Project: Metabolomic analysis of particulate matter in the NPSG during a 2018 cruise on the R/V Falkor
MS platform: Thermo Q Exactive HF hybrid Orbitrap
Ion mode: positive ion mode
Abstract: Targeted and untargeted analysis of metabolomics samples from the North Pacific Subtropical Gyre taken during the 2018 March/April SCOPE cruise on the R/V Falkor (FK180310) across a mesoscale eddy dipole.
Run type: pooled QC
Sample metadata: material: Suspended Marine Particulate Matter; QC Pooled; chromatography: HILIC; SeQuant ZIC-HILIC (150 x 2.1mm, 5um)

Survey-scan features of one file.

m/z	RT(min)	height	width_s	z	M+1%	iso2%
209.154	12.57	4.0e4	21	-	-	-
199.181	12.57	3.5e4	12	-	-	-
97.040	12.58	4.1e4	25	-	-	-
183.033	12.58	3.8e4	28	-	-	-
202.108	12.58	3.2e4	9	-	-	-
253.965	12.60	5.6e4	157	-	-	-
450.270	12.60	3.7e4	13	-	-	-
240.986	12.60	3.5e4	4	-	-	-
335.189	12.60	3.5e4	8	-	-	-
284.988	12.61	4.8e4	141	-	-	-
192.102	12.61	4.0e4	13	-	-	-
287.149	12.61	3.7e4	19	-	-	-
207.138	12.61	3.6e4	20	-	-	-
231.983	12.63	1.2e5	158	-	-	-
141.139	12.64	4.4e4	21	-	-	-
177.091	12.64	3.8e4	15	-	-	-
191.107	12.64	3.4e4	22	-	-	-
112.087	12.66	7.5e4	20	-	-	-
220.920	12.66	3.9e4	12	-	-	-
83.050	12.66	3.5e4	16	-	-	-
96.958	12.67	1.1e5	214	-	-	-
143.055	12.67	7.6e4	215	-	-	-
264.181	12.67	4.9e4	27	-	-	-
87.056	12.67	4.2e4	40	-	-	-
224.128	12.67	3.8e4	33	-	-	-
325.202	12.67	3.8e4	31	-	-	-
103.087	12.67	3.6e4	20	-	-	-
111.067	12.67	3.2e4	8	-	-	-
98.072	12.69	1.4e5	182	-	-	-
101.071	12.69	1.2e5	113	-	-	-
131.082	12.69	5.7e4	35	-	-	-
280.176	12.69	4.7e4	47	-	-	-
154.123	12.69	4.1e4	94	-	-	-
122.970	12.69	3.7e4	9	-	-	-
313.164	12.69	3.7e4	9	-	-	-
251.164	12.69	3.6e4	6	-	-	-
233.915	12.70	1.1e5	248	-	-	-
182.024	12.70	8.7e4	141	-	-	-
192.062	12.70	6.2e4	145	-	-	-
374.217	12.70	5.0e4	47	-	-	-
360.238	12.70	4.3e4	55	-	-	-
318.228	12.70	4.0e4	26	-	-	-
149.133	12.70	3.9e4	6	-	-	-
144.052	12.70	3.8e4	62	-	-	-
308.991	12.70	3.5e4	11	-	-	-
227.212	12.70	3.5e4	17	-	-	-
116.119	12.70	3.3e4	11	-	-	-
275.149	12.70	3.0e4	5	-	-	-
112.084	12.72	4.7e4	36	-	-	-
404.265	12.72	4.0e4	18	-	-	-
220.118	12.72	3.6e4	50	-	-	-
272.149	12.72	3.6e4	11	-	-	-
187.144	12.72	3.5e4	15	-	-	-
165.064	12.73	8.4e4	5	-	-	-
157.980	12.73	6.2e4	200	-	-	-
418.244	12.73	4.9e4	49	-	-	-
327.180	12.73	4.3e4	16	-	-	-
89.108	12.73	4.2e4	17	-	-	-
178.963	12.73	3.8e4	16	-	-	-
292.212	12.73	3.5e4	6	-	-	-
318.155	12.73	3.2e4	14	-	-	-
95.050	12.75	7.3e4	7	-	-	-
140.997	12.75	5.5e4	58	-	-	-
378.249	12.75	4.3e4	41	-	-	-
348.238	12.75	4.2e4	34	-	-	-
238.951	12.75	4.2e4	24	-	-	-
203.092	12.75	3.9e4	7	-	-	-
242.020	12.75	3.9e4	15	-	-	-
260.186	12.75	3.8e4	10	-	-	-
138.066	12.77	3.5e4	5	-	-	-
138.055	12.77	3.1e4	15	-	-	-
282.970	12.77	3.1e4	6	-	-	-
259.118	12.78	3.4e4	5	-	-	-
165.114	12.80	4.7e4	31	-	-	-
115.557	12.80	3.9e4	31	-	-	-
209.154	12.80	3.5e4	6	-	-	-
290.269	12.80	3.3e4	12	-	-	-
143.107	12.80	3.1e4	5	-	-	-
235.913	12.81	1.0e5	348	-	-	-
228.160	12.81	4.1e4	14	-	-	-
352.981	12.81	3.9e4	18	-	-	-
173.117	12.81	3.6e4	11	-	-	-
122.689	12.81	3.1e4	7	-	-	-
114.111	12.81	3.0e4	6	-	-	-
153.102	12.81	2.9e4	9	-	-	-
360.202	12.83	4.2e4	23	-	-	-
113.096	12.83	4.2e4	20	-	-	-
149.133	12.83	3.9e4	16	-	-	-
330.191	12.83	3.5e4	16	-	-	-
294.155	12.84	3.5e4	15	-	-	-
218.103	12.84	3.3e4	6	-	-	-
93.041	12.86	3.6e4	7	-	-	-
126.035	12.87	4.3e4	27	-	-	-
223.021	12.89	2.9e4	8	-	-	-
91.543	12.90	3.4e4	7	-	-	-
142.048	12.90	3.3e4	11	-	-	-
84.045	12.92	2.9e4	5	-	-	-
224.128	12.93	4.4e4	9	-	-	-
140.107	12.93	3.1e4	12	-	-	-
95.049	12.96	7.3e4	9	-	-	-
119.069	12.96	3.9e4	39	-	-	-
165.064	12.98	7.4e4	15	-	-	-
216.086	12.98	5.8e4	35	-	-	-
177.055	12.98	4.4e4	10	-	-	-
127.098	12.98	3.6e4	11	-	-	-
232.191	12.98	3.5e4	7	-	-	-
163.133	12.98	2.9e4	7	-	-	-
143.011	12.99	6.7e4	222	-	-	-
160.097	12.99	4.8e4	9	-	-	-
209.154	12.99	3.9e4	9	-	-	-
167.013	13.01	4.6e4	44	-	-	-
390.212	13.01	4.6e4	7	-	-	-
165.114	13.01	4.3e4	9	-	-	-
366.212	13.01	3.8e4	10	-	-	-
132.966	13.01	3.5e4	14	-	-	-
160.013	13.02	9.8e4	214	-	-	-
173.993	13.02	6.8e4	163	-	-	-
249.185	13.02	4.9e4	28	-	-	-
105.954	13.02	4.4e4	15	-	-	-
176.026	13.02	4.2e4	15	-	-	-
143.070	13.02	4.2e4	42	-	-	-
117.102	13.02	3.9e4	10	-	-	-
222.149	13.02	3.9e4	19	-	-	-
253.180	13.02	3.7e4	15	-	-	-
350.181	13.04	5.1e4	11	-	-	-
142.123	13.04	4.3e4	53	-	-	-
282.970	13.05	8.7e4	6	-	-	-
223.945	13.05	6.9e4	6	-	-	-
241.943	13.05	5.8e4	4	-	-	-
369.051	13.05	5.0e4	18	-	-	-
167.143	13.05	4.1e4	41	-	-	-
259.118	13.05	3.1e4	11	-	-	-
313.164	13.07	5.0e4	25	-	-	-
179.143	13.07	4.9e4	51	-	-	-
315.180	13.07	4.3e4	31	-	-	-
244.191	13.07	3.6e4	10	-	-	-
201.963	13.08	7.3e4	4	-	-	-
240.957	13.08	6.0e4	5	-	-	-
225.980	13.10	8.5e4	7	-	-	-
349.969	13.10	5.5e4	15	-	-	-
95.049	13.11	7.3e4	14	-	-	-
228.131	13.11	5.0e4	12	-	-	-
153.127	13.11	4.8e4	95	-	-	-
229.107	13.11	4.5e4	16	-	-	-
198.149	13.11	4.1e4	38	-	-	-
276.196	13.13	1.8e5	658	-	-	-
225.112	13.13	1.3e5	60	-	-	-
355.887	13.13	9.2e4	35	-	-	-
301.165	13.13	8.5e4	78	-	-	-
205.001	13.13	8.4e4	40	-	-	-
283.154	13.13	8.4e4	65	-	-	-
285.170	13.13	8.2e4	54	-	-	-
211.097	13.13	7.3e4	104	-	-	-
225.149	13.13	5.4e4	15	-	-	-
147.117	13.13	4.9e4	143	-	-	-
91.543	13.13	4.8e4	5	-	-	-
136.022	13.13	4.4e4	26	-	-	-
477.906	13.14	7.8e4	29	-	-	-
220.971	13.14	6.5e4	37	-	-	-
423.899	13.14	5.8e4	24	-	-	-
219.978	13.14	5.4e4	6	-	-	-
323.948	13.14	5.0e4	8	-	-	-
257.932	13.14	4.9e4	24	-	-	-
404.987	13.14	3.9e4	5	-	-	-
336.326	13.14	3.7e4	4	-	-	-
340.945	13.16	8.9e4	42	-	-	-
311.185	13.16	5.3e4	101	-	-	-
199.133	13.16	5.1e4	103	-	-	-
486.859	13.16	5.1e4	21	-	-	-
249.185	13.16	4.7e4	4	-	-	-
272.149	13.16	4.2e4	9	-	-	-
243.978	13.17	5.2e4	9	-	-	-
424.895	13.17	4.9e4	4	-	-	-
137.060	13.17	4.9e4	78	-	-	-
685.827	13.17	4.8e4	14	-	-	-
310.952	13.19	7.8e4	19	-	-	-
297.170	13.19	4.6e4	66	-	-	-
279.961	13.20	8.0e4	29	-	-	-
814.902	13.20	7.4e4	15	-	-	-
354.925	13.20	6.8e4	24	-	-	-
699.808	13.20	5.9e4	9	-	-	-
512.896	13.20	5.0e4	12	-	-	-
597.959	13.22	1.6e5	19	-	-	-
575.977	13.22	1.6e5	11	-	-	-
811.908	13.22	1.4e5	14	-	-	-
510.846	13.22	1.4e5	25	-	-	-
584.913	13.22	1.4e5	15	-	-	-
177.948	13.22	1.2e5	40	-	-	-
712.953	13.22	1.2e5	16	-	-	-
220.024	13.22	1.1e5	33	-	-	-
815.860	13.22	1.1e5	18	-	-	-
568.836	13.22	1.1e5	20	-	-	-
609.863	13.22	1.0e5	17	-	-	-
461.928	13.22	9.7e4	28	-	-	-
683.830	13.22	9.1e4	20	-	-	-
250.026	13.22	8.6e4	15	-	-	-
650.501	13.22	8.4e4	11	-	-	-
395.951	13.22	8.4e4	26	-	-	-
270.975	13.22	8.3e4	22	-	-	-
197.992	13.22	7.8e4	38	-	-	-
